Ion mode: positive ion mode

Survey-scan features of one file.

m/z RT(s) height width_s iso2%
524.524 890 1.6e1 5 -
606.606 890 1.5e1 7 -
115.969 890 2.7e1 4 -
520.498 890 1.6e1 4 -
550.525 890 1.2e1 3 -
113.961 890 9.5e0 4 -
145.962 891 3.2e1 2 -
178.995 891 8.1e0 6 -
110.022 891 2.6e1 4 -
687.136 891 2.0e1 11 -
512.250 891 9.1e0 5 -
484.274 891 8.1e0 4 -
223.993 892 3.8e1 5 -
466.276 892 3.7e1 7 -
304.977 892 1.8e1 6 -
468.295 892 1.2e1 5 -
618.597 892 1.0e1 9 -
183.966 892 9.1e0 5 -
607.616 892 7.1e0 5 -
536.538 892 1.4e1 4 -
114.019 892 1.3e1 5 -
457.354 892 1.2e1 5 -
467.444 892 7.1e0 3 -
485.290 893 3.2e1 8 -
641.137 893 1.7e1 9 -
580.222 893 1.7e1 6 -
506.468 893 1.3e1 3 -
149.025 893 9.1e0 4 -
558.502 893 8.5e0 2 -
548.513 893 1.5e1 6 -
452.414 893 6.1e0 4 -
270.101 894 3.6e1 5 -
524.516 894 2.0e1 5 -
552.564 894 1.5e1 6 -
537.202 894 1.3e1 5 -
186.984 895 4.6e1 9 -
245.881 895 4.3e1 4 -
337.286 895 2.4e1 4 -
285.912 895 1.4e1 5 -
536.201 895 7.1e0 3 -
544.496 895 1.0e1 5 -
448.254 896 2.7e1 6 -
534.510 896 1.7e1 5 -
302.976 896 3.5e1 3 -
314.285 896 3.1e1 6 -
685.131 896 1.5e1 3 -
244.885 897 1.9e1 5 -
291.611 897 1.2e1 4 -
245.886 897 4.6e1 4 -
182.191 897 1.6e1 8 -
622.636 897 1.5e1 5 -
582.225 897 1.1e1 7 -
492.454 897 1.0e1 6 -
435.103 897 9.1e0 3 -
449.269 898 3.0e1 7 -
508.486 898 1.7e1 4 -
137.969 898 1.3e1 18 -
101.966 898 1.2e1 5 -
399.397 898 1.1e1 6 -
245.236 898 8.1e0 6 -
136.023 898 8.1e0 10 -
639.656 898 7.8e0 3 -
567.592 898 7.1e0 6 -
263.242 899 2.6e1 8 -
608.607 899 1.5e1 11 -
494.478 899 1.7e1 3 -
685.145 900 1.3e1 4 -
478.456 900 8.1e0 5 -
505.263 900 3.8e1 4 -
580.200 901 1.5e1 5 -
540.216 901 1.3e1 4 -
600.562 901 1.0e1 5 -
111.121 901 8.1e0 4 -
313.913 901 1.6e1 3 -
207.021 901 1.4e1 4 -
523.497 902 1.0e1 10 -
101.509 902 2.7e1 14 -
102.129 902 1.5e1 6 -
563.530 902 1.4e1 3 -
112.604 902 8.1e0 4 -
422.388 902 6.4e0 4 -
110.955 903 1.4e1 3 -
639.144 903 1.3e1 6 -
505.257 903 3.5e1 7 -
247.887 903 1.4e1 6 -
581.596 903 1.3e1 4 -
125.976 903 1.2e1 8 -
596.632 903 1.2e1 3 -
468.462 903 9.1e0 4 -
536.170 903 9.1e0 5 -
124.973 903 7.1e0 5 -
138.986 904 2.9e1 3 -
241.888 904 2.9e1 6 -
564.552 904 1.9e1 10 -
100.960 904 1.8e1 9 -
102.090 904 8.1e0 4 -
676.665 904 6.1e0 3 -
284.914 904 5.1e1 18 -
146.984 904 2.5e1 7 -
309.309 904 2.2e1 3 -
